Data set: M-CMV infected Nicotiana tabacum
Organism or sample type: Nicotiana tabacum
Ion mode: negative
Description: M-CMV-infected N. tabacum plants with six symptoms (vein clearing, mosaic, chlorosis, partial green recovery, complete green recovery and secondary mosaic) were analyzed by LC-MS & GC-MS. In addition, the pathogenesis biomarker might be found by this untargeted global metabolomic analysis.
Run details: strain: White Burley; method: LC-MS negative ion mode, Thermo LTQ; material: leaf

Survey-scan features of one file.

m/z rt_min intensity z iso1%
995.3 5.50 3.1e3 - -
887.5 5.50 2.6e3 - -
577.7 5.50 2.1e3 - -
116.1 5.50 1.8e3 - -
181.1 5.50 1.5e3 - -
908.7 5.50 1.5e3 - -
550.7 5.51 7.0e3 - -
738.7 5.51 4.2e3 - -
427.5 5.51 3.4e3 - -
847.9 5.51 2.6e3 - -
668.6 5.51 2.1e3 - -
635.4 5.51 2.1e3 - -
920.7 5.51 2.0e3 - -
563.7 5.51 1.7e3 - -
797.7 5.51 5.0e3 1 56
496.5 5.51 3.8e3 - -
361.5 5.51 2.4e3 - -
923.8 5.51 2.2e3 - -
757.7 5.51 2.1e3 - -
970.5 5.51 1.8e3 - -
787.8 5.51 1.6e3 - -
985.5 5.51 1.4e3 - -
968.9 5.51 1.2e3 - -
911.8 5.51 1.2e3 - -
981.3 5.52 7.1e3 - -
505.5 5.52 6.6e3 1 50
708.9 5.52 5.2e3 - -
398.7 5.52 4.5e3 - -
268.4 5.52 4.0e3 - -
864.7 5.52 3.2e3 - -
905.7 5.52 3.2e3 1 56
478.6 5.52 3.0e3 - -
809.7 5.52 3.0e3 1 79
479.5 5.52 3.0e3 - -
870.2 5.52 3.0e3 - -
943.2 5.52 2.6e3 - -
878.9 5.52 2.3e3 - -
314.5 5.52 2.3e3 - -
643.8 5.52 1.8e3 - -
707.6 5.53 4.0e3 - -
980.8 5.53 3.9e3 - -
581.6 5.53 3.8e3 - -
368.5 5.53 3.6e3 - -
354.3 5.53 2.8e3 - -
746.5 5.53 2.7e3 - -
455.5 5.53 2.3e3 - -
312.5 5.53 1.9e3 - -
898.5 5.53 1.3e3 - -
141.1 5.53 1.3e3 - -
168.2 5.53 9.8e2 - -
710.6 5.53 6.9e3 - -
439.5 5.53 6.3e3 - -
405.5 5.53 6.2e3 - -
773.1 5.53 5.9e3 - -
375.3 5.53 5.6e3 - -
497.5 5.53 4.5e3 - -
958.6 5.53 2.7e3 - -
493.4 5.53 2.6e3 - -
694.9 5.53 2.6e3 - -
824.6 5.53 2.5e3 - -
538.6 5.53 2.4e3 - -
734.8 5.53 2.3e3 - -
118.1 5.53 2.1e3 - -
812.6 5.53 2.0e3 - -
416.4 5.53 1.9e3 - -
951.6 5.53 1.8e3 - -
894.7 5.53 1.6e3 - -
820.4 5.54 6.6e3 - -
732.7 5.54 4.6e3 - -
725.6 5.54 4.5e3 - -
88.2 5.54 3.6e3 - -
498.5 5.54 2.8e3 - -
689.5 5.54 1.6e3 - -
818.8 5.55 5.5e3 - -
397.3 5.55 5.3e3 - -
597.5 5.55 5.3e3 - -
903.7 5.55 2.9e3 - -
569.5 5.55 2.3e3 - -
701.1 5.55 6.8e3 - -
805.0 5.55 6.4e3 - -
835.7 5.55 6.4e3 - -
355.0 5.55 4.4e3 - -
865.5 5.55 4.3e3 1 73
856.6 5.55 3.3e3 - -
869.2 5.55 2.3e3 - -
651.3 5.55 2.2e3 - -
616.8 5.55 2.1e3 - -
872.9 5.56 5.8e3 - -
587.2 5.56 5.8e3 - -
917.5 5.56 4.6e3 - -
918.7 5.56 4.3e3 1 76
441.4 5.56 2.7e3 - -
556.8 5.56 2.2e3 - -
693.2 5.56 1.6e3 - -
862.9 5.57 5.4e3 - -
585.6 5.57 4.0e3 - -
803.6 5.57 3.0e3 - -
370.5 5.57 2.8e3 - -
458.4 5.57 2.6e3 - -
249.4 5.57 2.4e3 - -
711.6 5.58 7.1e3 - -
821.5 5.58 5.7e3 - -
823.6 5.58 3.9e3 - -
891.7 5.58 1.7e3 - -
136.1 5.58 1.6e3 - -
352.4 5.58 5.8e3 - -
750.4 5.58 5.1e3 - -
864.7 5.58 4.0e3 - -
351.4 5.58 3.6e3 - -
768.7 5.58 2.4e3 - -
564.6 5.58 2.0e3 - -
169.1 5.58 1.7e3 - -
684.7 5.58 1.3e3 - -
562.5 5.59 7.1e3 - -
869.9 5.59 5.9e3 - -
537.4 5.59 5.5e3 - -
729.7 5.59 4.8e3 - -
757.4 5.59 4.4e3 - -
772.6 5.59 2.9e3 - -
896.3 5.59 2.4e3 - -
549.4 5.59 1.8e3 - -
226.3 5.59 1.7e3 - -
887.5 5.60 6.3e3 1 56
372.7 5.60 5.2e3 - -
685.3 5.60 5.0e3 - -
296.4 5.60 4.8e3 - -
557.5 5.60 3.9e3 - -
552.7 5.60 3.7e3 - -
778.4 5.60 3.2e3 - -
898.9 5.60 2.6e3 - -
687.5 5.60 2.5e3 - -
900.6 5.60 2.5e3 - -
850.6 5.60 2.5e3 - -
927.6 5.60 2.4e3 1 63
999.3 5.60 2.2e3 - -
565.4 5.60 2.2e3 - -
415.1 5.60 2.0e3 - -
951.6 5.60 1.8e3 - -
675.7 5.60 1.8e3 - -
612.5 5.60 1.8e3 - -
654.6 5.60 1.8e3 - -
649.8 5.60 1.7e3 - -
882.4 5.60 1.5e3 - -
952.9 5.61 7.2e3 - -
871.5 5.61 7.1e3 - -
725.6 5.61 4.9e3 - -
443.4 5.61 3.9e3 - -
720.7 5.61 3.5e3 - -
881.8 5.61 2.5e3 - -
106.1 5.61 2.4e3 - -
229.0 5.61 1.9e3 - -
506.6 5.61 1.8e3 - -
631.4 5.61 1.7e3 - -
984.3 5.61 1.5e3 - -
341.5 5.61 6.2e3 - -
183.2 5.61 4.9e3 - -
876.8 5.61 4.3e3 - -
438.5 5.61 4.1e3 - -
578.6 5.61 3.8e3 - -
377.4 5.61 3.5e3 - -
640.4 5.61 3.3e3 - -
816.3 5.61 2.9e3 - -
146.1 5.61 2.3e3 - -
825.7 5.62 3.4e3 - -
449.5 5.62 2.9e3 - -
271.4 5.62 2.7e3 - -
643.5 5.62 2.3e3 - -
651.7 5.62 2.2e3 - -
467.5 5.62 1.8e3 - -
150.2 5.62 1.4e3 - -
189.1 5.62 1.3e3 - -
942.5 5.63 6.9e3 - -
870.7 5.63 6.6e3 - -
883.5 5.63 6.3e3 - -
794.6 5.63 3.7e3 - -
615.6 5.63 3.3e3 - -
354.6 5.63 3.2e3 - -
617.6 5.63 2.9e3 - -
563.6 5.63 2.5e3 - -
656.6 5.63 2.5e3 - -
737.6 5.63 2.5e3 - -
700.8 5.63 2.3e3 - -
804.6 5.63 2.2e3 - -
482.6 5.63 1.3e3 - -
830.0 5.64 7.1e3 - -
727.6 5.64 6.6e3 1 47
395.4 5.64 5.3e3 - -
829.1 5.64 4.8e3 - -
551.5 5.64 4.7e3 - -
701.7 5.64 4.7e3 - -
541.6 5.64 4.1e3 - -
826.8 5.64 3.9e3 - -
371.0 5.64 3.7e3 - -
925.0 5.64 3.1e3 - -
372.4 5.64 2.7e3 - -
263.4 5.64 2.4e3 - -
363.4 5.64 2.1e3 - -
866.8 5.64 2.1e3 - -
421.4 5.64 2.0e3 - -
801.1 5.64 1.9e3 - -
540.6 5.64 1.8e3 - -
170.3 5.64 1.7e3 - -
350.2 5.64 6.2e3 - -
654.6 5.64 4.4e3 - -
740.7 5.64 4.2e3 - -
788.8 5.64 4.1e3 - -
180.2 5.64 4.1e3 - -
693.6 5.64 4.1e3 1 47
903.9 5.64 3.7e3 1 73
717.0 5.64 3.6e3 - -
326.6 5.64 2.8e3 - -
577.6 5.64 2.3e3 - -
127.0 5.64 1.8e3 - -
652.7 5.64 1.8e3 - -
85.0 5.64 1.7e3 - -
191.2 5.64 1.7e3 - -
735.6 5.64 1.6e3 - -
985.4 5.64 1.6e3 - -
892.3 5.64 1.5e3 - -
909.7 5.64 1.5e3 - -
381.3 5.65 6.7e3 - -
869.6 5.65 6.0e3 - -
847.3 5.65 5.2e3 - -
801.7 5.65 3.6e3 - -
730.9 5.65 3.3e3 - -
807.8 5.65 3.2e3 - -
298.6 5.65 3.1e3 - -
463.6 5.65 2.8e3 - -
982.8 5.65 1.9e3 - -
591.6 5.65 1.8e3 - -
891.4 5.65 1.6e3 - -
106.1 5.65 1.1e3 - -
907.8 5.65 9.7e2 - -
925.4 5.66 5.3e3 1 49
870.3 5.66 4.5e3 - -
406.6 5.66 4.2e3 - -
734.7 5.66 1.9e3 - -
897.6 5.66 1.8e3 - -
816.9 5.66 1.7e3 - -
762.8 5.67 6.1e3 - -
396.5 5.67 5.4e3 - -
507.6 5.67 3.1e3 - -
393.0 5.67 2.1e3 - -
451.6 5.67 2.1e3 - -
813.5 5.67 1.8e3 - -
553.5 5.67 6.1e3 1 36
681.5 5.67 6.1e3 - -
340.6 5.67 4.2e3 - -
666.9 5.67 2.8e3 - -
568.6 5.67 2.6e3 - -
910.5 5.67 2.5e3 - -
521.5 5.67 2.3e3 - -
809.5 5.67 2.1e3 - -
902.8 5.67 1.9e3 - -
200.2 5.67 1.2e3 - -
314.6 5.68 6.8e3 1 33
668.6 5.68 5.9e3 - -
543.7 5.68 4.0e3 - -
431.5 5.68 3.9e3 - -
368.6 5.68 3.4e3 - -
736.8 5.68 2.2e3 - -
198.1 5.68 2.0e3 - -
687.4 5.68 1.6e3 - -
642.7 5.68 1.5e3 - -
854.7 5.68 1.3e3 - -
950.7 5.68 1.1e3 - -
397.2 5.69 6.3e3 - -
535.3 5.69 4.7e3 - -
431.2 5.69 4.6e3 - -
613.5 5.69 4.3e3 1 39
773.0 5.69 4.3e3 - -
689.5 5.69 2.6e3 - -
999.0 5.69 2.6e3 - -
803.0 5.69 2.5e3 - -
672.6 5.69 2.3e3 - -
688.7 5.69 1.8e3 - -
370.5 5.69 1.5e3 - -
605.2 5.69 1.4e3 - -
849.5 5.70 5.3e3 - -
884.6 5.70 4.0e3 - -
842.2 5.70 2.7e3 - -
265.3 5.70 1.4e3 - -
555.6 5.70 5.2e3 1 41
524.5 5.70 4.9e3 - -
857.3 5.70 4.0e3 - -
714.8 5.70 3.5e3 1 70
596.4 5.70 2.5e3 - -
90.1 5.70 2.1e3 - -
691.7 5.70 2.0e3 - -
286.6 5.70 1.8e3 - -
621.7 5.70 1.4e3 - -
415.4 5.71 5.9e3 - -
697.6 5.71 5.5e3 - -
579.7 5.71 4.1e3 - -
963.4 5.71 3.2e3 - -
888.3 5.71 3.2e3 - -
802.7 5.71 2.7e3 - -
822.2 5.71 2.1e3 - -
478.6 5.71 2.0e3 - -
592.7 5.71 1.7e3 - -
768.6 5.71 1.5e3 - -
106.9 5.72 6.0e3 - -
883.8 5.72 3.5e3 - -
503.5 5.72 1.2e3 - -
806.5 5.72 5.6e3 - -
380.5 5.72 5.1e3 - -
912.1 5.72 4.1e3 - -
411.5 5.72 3.6e3 - -
818.9 5.72 3.5e3 - -
655.6 5.72 3.0e3 - -
808.5 5.72 2.3e3 - -
264.4 5.72 2.1e3 - -
898.1 5.72 1.8e3 - -
851.7 5.72 1.8e3 - -
150.1 5.72 1.8e3 - -
569.5 5.72 1.7e3 - -
571.4 5.72 1.2e3 - -
607.6 5.72 1.2e3 - -
573.7 5.72 9.8e2 - -
515.3 5.73 6.7e3 - -
836.4 5.73 6.2e3 1 59
696.9 5.73 4.1e3 - -
899.5 5.73 2.4e3 - -
824.7 5.73 1.8e3 - -
890.7 5.73 1.7e3 - -
443.4 5.74 6.1e3 - -
387.6 5.74 5.6e3 - -
627.6 5.74 5.6e3 - -
601.0 5.74 3.9e3 - -
776.6 5.74 2.7e3 - -
934.9 5.74 2.6e3 - -
881.5 5.74 2.0e3 - -
868.5 5.74 1.8e3 - -
226.3 5.74 1.4e3 - -
654.4 5.75 6.9e3 - -
602.5 5.75 5.8e3 - -
877.9 5.75 5.2e3 - -
649.6 5.75 4.8e3 - -
498.6 5.75 2.0e3 - -
130.1 5.75 1.8e3 - -
893.5 5.75 1.6e3 - -
662.8 5.75 6.7e3 - -
838.3 5.75 4.2e3 - -
726.6 5.75 4.0e3 - -
971.4 5.75 2.2e3 - -
480.4 5.75 2.0e3 - -
408.8 5.75 1.7e3 - -
549.7 5.75 1.6e3 - -
799.7 5.75 1.2e3 - -
871.5 5.76 5.7e3 - -
857.5 5.76 5.1e3 - -
683.7 5.76 3.7e3 1 67
694.6 5.76 2.9e3 - -
505.7 5.76 2.3e3 - -
952.6 5.76 2.1e3 - -
144.3 5.76 2.0e3 - -
951.7 5.76 1.8e3 - -
786.6 5.76 1.7e3 - -
981.5 5.76 1.5e3 - -
945.3 5.76 1.3e3 - -
85.0 5.76 8.2e2 - -
745.0 5.77 7.1e3 - -
777.1 5.77 6.1e3 - -
352.3 5.77 5.6e3 - -
406.6 5.77 4.3e3 - -
935.4 5.77 3.3e3 - -
699.5 5.77 3.2e3 - -
368.5 5.77 2.7e3 - -
551.5 5.77 2.4e3 - -
308.6 5.77 2.3e3 - -
867.7 5.77 2.3e3 - -
564.4 5.77 1.6e3 - -
127.0 5.77 1.4e3 - -
620.6 5.77 1.3e3 - -
964.0 5.77 1.3e3 - -
589.5 5.77 1.2e3 - -
819.9 5.78 7.0e3 - -
687.3 5.78 5.5e3 - -
688.7 5.78 5.3e3 - -
539.6 5.78 3.8e3 1 44
396.9 5.78 3.6e3 - -
554.4 5.78 2.9e3 - -
712.7 5.78 2.7e3 - -
993.8 5.78 2.6e3 - -
739.7 5.78 2.3e3 - -
897.8 5.78 2.1e3 - -
902.6 5.78 2.1e3 - -
850.5 5.78 1.9e3 - -
298.4 5.78 1.7e3 - -
787.7 5.78 1.5e3 - -
141.1 5.78 1.4e3 - -
870.1 5.78 5.9e3 - -
547.5 5.78 2.6e3 - -
382.5 5.78 2.3e3 - -
738.6 5.78 2.2e3 - -
961.5 5.78 2.1e3 - -
814.6 5.78 1.2e3 - -
801.3 5.79 4.5e3 - -
544.4 5.79 3.9e3 1 50
436.5 5.79 3.8e3 - -
